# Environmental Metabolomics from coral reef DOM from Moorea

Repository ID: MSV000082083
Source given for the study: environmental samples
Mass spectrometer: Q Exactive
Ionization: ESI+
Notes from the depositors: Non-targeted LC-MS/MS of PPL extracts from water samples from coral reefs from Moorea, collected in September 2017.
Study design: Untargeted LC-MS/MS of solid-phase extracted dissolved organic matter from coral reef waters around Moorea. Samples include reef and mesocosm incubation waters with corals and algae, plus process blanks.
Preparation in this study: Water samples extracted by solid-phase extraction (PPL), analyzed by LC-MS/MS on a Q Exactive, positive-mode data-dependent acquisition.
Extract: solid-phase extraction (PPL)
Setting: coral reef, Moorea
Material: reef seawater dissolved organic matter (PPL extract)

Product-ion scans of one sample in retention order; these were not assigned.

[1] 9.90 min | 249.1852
(81.0702 5)
(93.0702 3)
(95.0857 8)
(105.0701 3)
(107.0857 10)
(109.1014 5)
(119.0857 7)
(121.1013 9)
(125.0963 3)
(131.0858 3)
(133.1014 13)
(135.1170 4)
(145.1014 4)
(147.1171 12)
(149.1328 3)
(157.1017 4)
(159.1168 3)
(161.0964 3)
(161.1328 9)
(163.1484 16)
(165.1278 7)
(171.1172 9)
(173.1328 11)
(175.1122 7)
(175.1484 3)
(177.1641 8)
(189.1280 5)
(189.1640 12)
(199.1484 2)
(203.1799 14)
(207.1747 9)
(213.1642 38)
(217.1229 4)
(221.1905 7)
(231.1747 27)
(249.1852 100)

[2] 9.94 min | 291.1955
(81.0701 6)
(91.0544 6)
(93.0700 4)
(95.0857 5)
(105.0700 4)
(107.0857 8)
(115.0756 4)
(119.0857 6)
(121.1014 6)
(131.0857 4)
(133.1013 6)
(135.0806 8)
(135.1169 5)
(143.0858 4)
(145.1014 12)
(149.0965 5)
(157.1015 8)
(159.1170 5)
(161.0964 13)
(163.1120 8)
(171.1171 7)
(173.0963 5)
(175.1122 4)
(185.0965 5)
(185.1326 4)
(199.1118 5)
(199.1484 6)
(213.1642 9)
(217.1590 4)
(223.1486 4)
(231.1388 4)
(231.1748 5)
(241.1591 19)
(259.1695 22)
(273.1849 6)
(291.1991 100)

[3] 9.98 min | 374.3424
(83.0857 1)
(85.1014 12)
(114.1279 12)
(126.1279 2)
(127.1482 1)
(135.0805 3)
(166.1229 2)
(177.1275 1)
(191.1430 1)
(248.2010 2)
(261.2213 2)
(292.2633 2)
(356.3318 1)
(374.3417 100)

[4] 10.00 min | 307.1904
(81.0701 17)
(93.0700 13)
(95.0856 15)
(105.0700 15)
(107.0856 16)
(119.0856 20)
(121.0649 20)
(121.1013 11)
(131.0856 14)
(133.1012 13)
(145.1014 23)
(147.0805 12)
(147.1170 11)
(149.0965 13)
(157.1014 16)
(159.1172 17)
(169.1015 13)
(173.0965 14)
(173.1327 12)
(187.1120 12)
(187.1483 18)
(191.1070 21)
(197.1327 14)
(201.1640 33)
(211.1485 34)
(213.1644 12)
(215.1432 14)
(217.1592 34)
(229.1591 100)
(239.1434 12)
(247.1694 18)
(257.1538 61)
(275.1644 55)
(289.1801 17)
(293.1747 16)
(307.1895 19)

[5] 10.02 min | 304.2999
(91.0543 45)
(212.2375 26)
(304.2997 100)

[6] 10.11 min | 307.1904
(105.0700 7)
(119.0856 6)
(131.0856 5)
(145.1013 9)
(157.1014 5)
(159.0807 4)
(159.1170 6)
(169.1012 5)
(173.0963 7)
(201.1639 12)
(211.1483 11)
(229.1589 21)
(257.1537 14)
(275.1642 100)

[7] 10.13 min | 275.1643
(81.0702 13)
(93.0699 10)
(95.0857 14)
(105.0701 20)
(107.0856 10)
(119.0857 18)
(121.0649 8)
(121.1014 9)
(131.0856 11)
(133.1013 12)
(143.0856 9)
(145.1015 21)
(147.1170 13)
(155.0858 8)
(157.1015 15)
(159.0808 12)
(159.1171 18)
(161.0964 11)
(169.1014 14)
(171.1172 12)
(173.0964 15)
(173.1329 12)
(183.1171 13)
(187.1120 10)
(187.1485 9)
(197.1328 11)
(201.1276 11)
(201.1641 25)
(211.1484 15)
(215.1437 16)
(229.1591 29)
(243.1384 22)
(243.1744 8)
(257.1540 16)
(257.1908 8)
(275.1644 100)

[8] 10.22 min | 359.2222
(79.0545 18)
(81.0701 54)
(91.0543 47)
(93.0700 30)
(95.0857 42)
(105.0701 100)
(107.0857 30)
(109.1013 64)
(119.0857 51)
(121.1013 24)
(131.0857 40)
(133.1013 46)
(143.0857 33)
(145.1014 82)
(147.1170 24)
(149.0963 18)
(155.0857 14)
(157.1015 45)
(159.1171 19)
(169.1013 15)
(171.1170 27)
(173.0964 15)
(177.0913 42)
(185.1328 17)
(187.0756 19)
(191.1069 20)
(197.1327 36)
(199.1484 20)
(201.0912 19)
(211.1483 15)
(225.1279 21)
(231.1384 27)
(243.1382 84)
(257.1538 38)
(259.1694 16)
(299.2003 70)

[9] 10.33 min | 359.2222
(81.0701 60)
(91.0543 45)
(93.0700 36)
(95.0856 51)
(105.0700 100)
(107.0856 37)
(109.1013 81)
(119.0856 57)
(121.1012 28)
(131.0856 50)
(133.1012 48)
(143.0856 38)
(145.1013 76)
(147.1169 25)
(149.0962 23)
(155.0855 18)
(157.1014 53)
(159.1169 24)
(169.1014 19)
(171.1169 33)
(173.0963 18)
(177.0911 39)
(183.1172 18)
(185.1328 22)
(187.0754 20)
(189.0911 22)
(191.1068 22)
(197.1326 46)
(199.1483 21)
(201.0910 26)
(225.1277 24)
(231.1381 29)
(243.1381 94)
(253.1951 18)
(257.1538 41)
(299.2003 83)

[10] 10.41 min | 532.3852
(81.0700 5)
(87.0443 12)
(89.0599 100)
(93.0700 8)
(95.0856 4)
(107.0856 5)
(109.1014 6)
(119.0855 6)
(121.0650 46)
(125.0962 7)
(131.0706 5)
(133.0862 76)
(135.0807 5)
(145.1015 5)
(147.0808 17)
(149.0963 6)
(153.0914 4)
(163.1121 5)
(165.0915 36)
(177.1126 23)
(191.1066 7)
(209.1171 19)
(233.1905 33)
(277.2164 48)
(321.2430 11)
(403.2332 40)
(447.3462 6)
(515.3592 31)

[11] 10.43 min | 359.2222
(79.0545 13)
(81.0701 46)
(91.0543 31)
(93.0700 29)
(95.0856 39)
(105.0700 68)
(107.0856 30)
(109.1013 100)
(119.0857 43)
(121.1013 20)
(131.0857 35)
(133.1013 35)
(143.0857 36)
(145.1014 57)
(147.1170 20)
(155.0857 14)
(157.1015 46)
(159.1171 25)
(169.1014 17)
(171.1170 25)
(177.0912 25)
(183.1171 15)
(185.1327 24)
(187.0755 17)
(189.0913 14)
(191.1069 14)
(197.1327 40)
(199.1483 20)
(201.0912 18)
(211.1484 16)
(225.1279 18)
(231.1383 22)
(243.1382 58)
(253.1953 18)
(257.1538 23)
(299.2004 50)

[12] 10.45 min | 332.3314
(91.0544 38)
(240.2689 23)
(332.3313 100)

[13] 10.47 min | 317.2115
(81.0701 6)
(91.0543 6)
(93.0700 7)
(95.0856 5)
(105.0700 12)
(107.0491 4)
(107.0856 6)
(109.1014 7)
(111.1169 15)
(119.0857 12)
(121.1013 5)
(131.0856 6)
(133.1013 14)
(139.0391 10)
(143.0857 8)
(145.1014 11)
(151.0392 12)
(157.1015 7)
(159.1171 5)
(161.0963 10)
(171.1170 5)
(177.0913 7)
(189.0911 10)
(191.1067 5)
(197.1326 6)
(207.1018 100)
(243.1383 15)
(245.1536 4)
(259.1691 4)
(299.2005 16)
(317.2091 17)

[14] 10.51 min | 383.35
(207.0629 10)
(225.0734 3)
(253.0681 3)
(267.1203 36)
(271.0787 3)
(281.1358 21)
(327.1415 65)
(383.3491 100)

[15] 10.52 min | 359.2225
(79.0545 16)
(81.0701 57)
(91.0543 48)
(93.0700 34)
(95.0856 43)
(105.0700 100)
(107.0856 33)
(109.1013 67)
(119.0857 53)
(121.1013 25)
(131.0857 41)
(133.1013 47)
(135.0442 16)
(143.0857 38)
(145.1014 80)
(147.1170 23)
(149.0963 19)
(157.1015 50)
(159.1170 20)
(169.1013 16)
(171.1170 28)
(177.0913 43)
(185.1327 17)
(187.0755 22)
(191.1069 22)
(197.1327 34)
(199.1483 23)
(201.0912 22)
(207.1015 16)
(211.1483 16)
(225.1279 23)
(231.1382 28)
(243.1382 91)
(257.1538 40)
(259.1695 17)
(299.2004 76)

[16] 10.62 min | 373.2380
(81.0701 11)
(93.0699 13)
(95.0856 17)
(105.0700 21)
(107.0856 17)
(109.1013 13)
(119.0856 18)
(131.0856 10)
(143.0856 16)
(145.1013 16)
(147.1169 10)
(155.0856 26)
(157.1014 23)
(159.1169 29)
(169.1013 26)
(171.1169 19)
(182.1091 9)
(183.1170 37)
(185.1325 15)
(187.1118 14)
(197.0962 10)
(197.1326 74)
(199.1118 11)
(211.1124 17)
(211.1482 28)
(213.1276 13)
(225.1277 43)
(239.1433 22)
(243.1381 9)
(245.1538 10)
(253.1952 87)
(257.1538 15)
(281.1899 100)
(313.2159 40)
(341.2115 18)
(373.2377 55)

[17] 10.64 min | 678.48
(85.1015 21)
(87.0443 20)
(89.0599 100)
(121.0649 18)
(131.0704 12)
(133.0862 67)
(135.0806 7)
(147.0808 11)
(149.0964 9)
(165.0915 12)
(175.0970 6)
(177.1126 21)
(191.1069 4)
(209.1175 5)
(247.2059 23)
(270.3154 4)
(291.2320 34)
(335.2571 5)
(370.3465 6)
(382.3481 12)
(394.3478 5)
(447.3458 5)
(661.4524 8)

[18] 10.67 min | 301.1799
(81.0702 3)
(83.0493 3)
(93.0703 2)
(95.0856 4)
(105.0701 4)
(107.0855 2)
(109.1012 5)
(115.0755 5)
(119.0856 4)
(121.1013 2)
(131.0854 2)
(133.1013 5)
(143.0858 2)
(145.1016 5)
(147.1170 3)
(157.1014 4)
(159.1171 3)
(171.1176 3)
(172.0888 6)
(173.1331 2)
(185.1329 3)
(187.1121 7)
(199.1126 3)
(199.1488 3)
(209.1335 2)
(213.1272 3)
(215.0707 3)
(219.1387 2)
(227.1439 3)
(233.1539 3)
(241.1599 3)
(245.1537 4)
(255.2119 2)
(269.1544 6)
(283.2050 4)
(301.1806 100)

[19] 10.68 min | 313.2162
(81.0701 30)
(93.0700 18)
(95.0856 27)
(99.0805 26)
(105.0700 21)
(107.0857 22)
(109.0649 26)
(109.1014 51)
(119.0858 27)
(121.1013 14)
(131.0858 17)
(133.1014 17)
(143.0858 23)
(145.1013 23)
(155.0858 28)
(157.1015 25)
(159.1171 19)
(169.1013 27)
(171.1172 29)
(183.1172 27)
(185.1327 15)
(197.1327 43)
(203.1436 22)
(207.1175 16)
(211.1485 24)
(221.1335 17)
(225.1278 22)
(229.1591 14)
(239.1438 22)
(253.1592 15)
(253.1955 54)
(257.1540 13)
(281.1895 67)
(285.2211 19)
(295.2041 14)
(313.2163 100)

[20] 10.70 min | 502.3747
(85.1014 24)
(87.0442 7)
(89.0599 100)
(91.0543 4)
(93.0701 10)
(95.0858 4)
(119.0857 5)
(121.0650 55)
(133.0861 67)
(135.0803 6)
(147.0806 14)
(149.0964 8)
(165.0913 42)
(177.1127 19)
(209.1174 16)
(247.2060 23)
(271.1533 5)
(291.2320 40)
(315.1798 6)
(335.2582 6)
(359.2071 47)
(447.3485 8)
(485.3482 23)

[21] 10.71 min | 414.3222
(85.1014 21)
(89.0599 47)
(93.0700 8)
(121.0649 69)
(133.0861 26)
(147.0807 6)
(165.0913 45)
(177.1125 7)
(183.1020 5)
(209.1175 12)
(247.2058 5)
(271.1542 100)
(291.2318 5)
(397.2959 6)
(414.3168 13)

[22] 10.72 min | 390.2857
(83.0857 36)
(93.0700 5)
(95.0856 5)
(97.1013 9)
(107.0857 6)
(111.0806 36)
(125.0962 18)
(135.0806 5)
(135.1169 6)
(139.0755 27)
(139.1118 4)
(143.1069 10)
(153.0913 6)
(153.1276 7)
(157.0862 25)
(171.1018 7)
(175.0968 4)
(189.1124 100)
(203.1279 35)
(359.2434 12)

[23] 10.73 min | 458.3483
(81.0703 11)
(83.0858 6)
(85.1015 26)
(89.0599 92)
(91.0544 10)
(93.0701 19)
(95.0494 5)
(95.0856 12)
(105.0703 7)
(107.0859 9)
(109.1014 10)
(119.0859 7)
(121.0650 90)
(121.1012 9)
(123.1172 5)
(131.0858 5)
(133.0862 70)
(135.0801 8)
(135.1173 6)
(145.1015 6)
(147.0808 15)
(149.0962 13)
(159.1175 6)
(163.1120 9)
(165.0914 58)
(177.1129 13)
(209.1174 26)
(227.1282 10)
(247.2057 15)
(271.1547 6)
(291.2323 22)
(294.3147 9)
(315.1807 100)
(426.3709 12)
(441.3218 22)
(447.3460 8)

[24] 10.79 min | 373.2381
(81.0701 20)
(93.0700 16)
(95.0856 15)
(99.0805 33)
(105.0700 24)
(107.0856 21)
(109.1013 32)
(111.0442 31)
(115.0755 15)
(119.0856 26)
(129.0548 15)
(131.0856 17)
(143.0857 27)
(145.1013 23)
(155.0856 31)
(157.1014 26)
(159.1170 21)
(169.1013 31)
(171.1169 33)
(173.0963 13)
(183.1169 28)
(197.1326 51)
(199.1119 26)
(207.1171 18)
(211.1123 15)
(211.1481 19)
(213.1277 14)
(225.1277 62)
(239.1432 21)
(243.1382 22)
(253.1952 32)
(257.1537 17)
(281.1900 100)
(299.2003 17)
(313.2159 38)
(341.2115 54)

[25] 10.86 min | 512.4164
(85.1014 18)
(89.0599 100)
(97.1014 4)
(117.0912 5)
(133.0861 56)
(177.1125 18)
(257.2478 7)
(301.2737 5)
(327.2017 8)
(495.3898 12)

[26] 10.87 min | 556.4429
(81.0701 5)
(83.0858 4)
(85.1014 14)
(87.0443 7)
(89.0599 100)
(95.0859 4)
(97.1015 7)
(109.1013 4)
(111.1172 6)
(117.0909 7)
(133.0861 52)
(177.1127 17)
(257.2473 6)
(283.1743 4)
(301.2751 4)
(371.2277 4)
(418.9962 7)
(447.3472 6)
(489.0552 5)
(539.4177 8)

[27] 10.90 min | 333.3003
(85.1014 48)
(89.0599 100)
(95.0857 5)
(107.0705 5)
(133.0861 20)
(151.0968 54)
(159.1171 5)
(283.2419 13)
(301.2149 7)

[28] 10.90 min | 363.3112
(85.1014 17)
(89.0599 100)
(107.0704 6)
(133.0861 35)
(151.0967 5)
(177.1125 6)
(195.1230 17)

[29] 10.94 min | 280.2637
(79.0545 11)
(81.0702 85)
(83.0858 56)
(91.0544 11)
(93.0701 21)
(95.0857 100)
(97.0650 14)
(97.1014 46)
(100.0759 18)
(105.0700 14)
(107.0857 22)
(109.1014 71)
(111.0806 13)
(111.1170 13)
(114.0915 20)
(119.0857 19)
(121.1014 30)
(123.1170 39)
(125.0962 9)
(128.1072 15)
(133.1014 31)
(135.1170 27)
(137.1327 19)
(142.1229 10)
(147.1170 26)
(149.1327 25)
(151.1483 16)
(161.1328 24)
(163.1484 22)
(165.1641 16)
(175.1485 18)
(179.1796 13)
(189.1640 13)
(245.2267 72)
(263.2372 99)
(280.2634 66)

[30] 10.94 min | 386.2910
(81.0701 6)
(83.0858 4)
(84.0446 35)
(93.0701 4)
(95.0858 10)
(98.0602 27)
(107.0856 6)
(109.1013 5)
(116.0708 59)
(121.1015 5)
(135.1170 8)
(144.0658 100)
(158.0815 32)
(159.0659 6)
(176.0920 70)
(305.2119 8)
(337.2379 19)
(345.2258 9)

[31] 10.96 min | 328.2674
(81.0702 89)
(83.0857 58)
(91.0545 14)
(93.0701 23)
(95.0856 100)
(97.0650 11)
(97.1013 43)
(100.0758 19)
(105.0699 17)
(107.0857 28)
(109.1014 75)
(111.0805 14)
(111.1171 12)
(114.0917 19)
(119.0856 27)
(121.1013 29)
(123.1170 39)
(133.1013 34)
(135.1168 20)
(137.0962 11)
(137.1325 19)
(147.1171 30)
(149.1328 22)
(151.1484 15)
(161.1328 32)
(163.1485 24)
(165.1641 18)
(175.1484 20)
(179.1796 17)
(189.1640 11)
(245.2267 87)
(263.2372 100)
(280.2636 80)
(287.2404 62)
(311.2403 29)
(328.2638 77)

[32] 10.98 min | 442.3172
(85.1015 9)
(87.0443 7)
(117.0548 100)
(121.0650 11)
(165.0914 11)
(247.2061 4)
(291.2320 6)
(299.1491 15)

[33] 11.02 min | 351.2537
(81.0702 6)
(89.0599 6)
(93.0700 14)
(95.0493 6)
(95.0857 11)
(97.0649 6)
(107.0855 7)
(109.0648 5)
(109.1013 5)
(119.0857 6)
(121.0649 21)
(121.1012 5)
(135.0806 14)
(137.0963 6)
(145.1012 4)
(151.0967 6)
(163.1120 35)
(165.1276 5)
(167.1433 5)
(171.1170 4)
(177.1276 5)
(185.1325 4)
(189.1279 5)
(191.1432 5)
(195.1380 7)
(245.1539 8)
(259.2065 4)
(287.2006 9)
(301.2161 5)
(319.2271 100)

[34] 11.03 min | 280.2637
(79.0542 11)
(81.0702 78)
(83.0858 30)
(86.0601 12)
(91.0544 12)
(93.0700 14)
(95.0857 85)
(97.0651 10)
(97.1013 32)
(100.0755 17)
(105.0698 14)
(107.0856 14)
(109.1015 53)
(111.0805 14)
(111.1171 5)
(114.0914 15)
(119.0858 20)
(121.1018 24)
(123.1170 34)
(128.1071 6)
(133.1017 29)
(135.1171 19)
(137.1325 11)
(147.1170 17)
(149.1326 14)
(151.1486 13)
(156.1388 5)
(161.1332 22)
(163.1487 15)
(165.1644 12)
(175.1485 14)
(179.1803 6)
(221.2268 4)
(245.2267 58)
(263.2368 70)
(280.2626 100)

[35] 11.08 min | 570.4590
(83.0856 4)
(85.1015 14)
(87.0443 6)
(89.0599 100)
(97.1013 4)
(111.1169 6)
(117.0912 6)
(133.0862 60)
(177.1126 18)
(227.2011 19)
(271.2640 5)
(315.2900 4)
(371.2274 7)
(447.3461 4)
(553.4341 8)

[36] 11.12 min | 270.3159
(270.1315 14)
(270.1880 2)
(270.2217 33)
(270.3157 100)

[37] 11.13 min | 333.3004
(85.1014 18)
(89.0599 100)
(107.0704 5)
(133.0862 20)
(151.0968 33)

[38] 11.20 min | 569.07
(109.1007 4)
(147.1159 5)
(196.9964 25)
(237.0896 6)
(273.0276 22)
(277.1227 5)
(294.1403 4)
(306.1366 4)
(307.1467 7)
(321.1639 17)
(322.1344 15)
(335.1782 33)
(350.2044 33)
(352.1486 5)
(353.1551 7)
(354.1615 6)
(373.0585 5)
(409.2172 42)
(429.1212 5)
(433.0808 100)
(461.1491 27)
(489.1422 86)
(569.0630 14)

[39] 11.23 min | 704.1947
(91.0575 43)
(149.0454 7)
(167.0559 14)
(223.0641 73)
(225.0435 57)
(227.0219 8)
(268.9785 7)
(281.0506 11)
(283.0311 6)
(285.0100 45)
(297.0824 6)
(299.0616 98)
(303.0191 5)
(355.0706 100)
(359.0292 43)
(371.1029 15)
(373.0809 11)
(429.0895 27)
(447.3460 4)

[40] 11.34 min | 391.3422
(85.1014 17)
(89.0598 100)
(107.0704 6)
(133.0860 37)
(151.0967 6)
(177.1123 7)
(195.1229 21)
(391.3445 4)
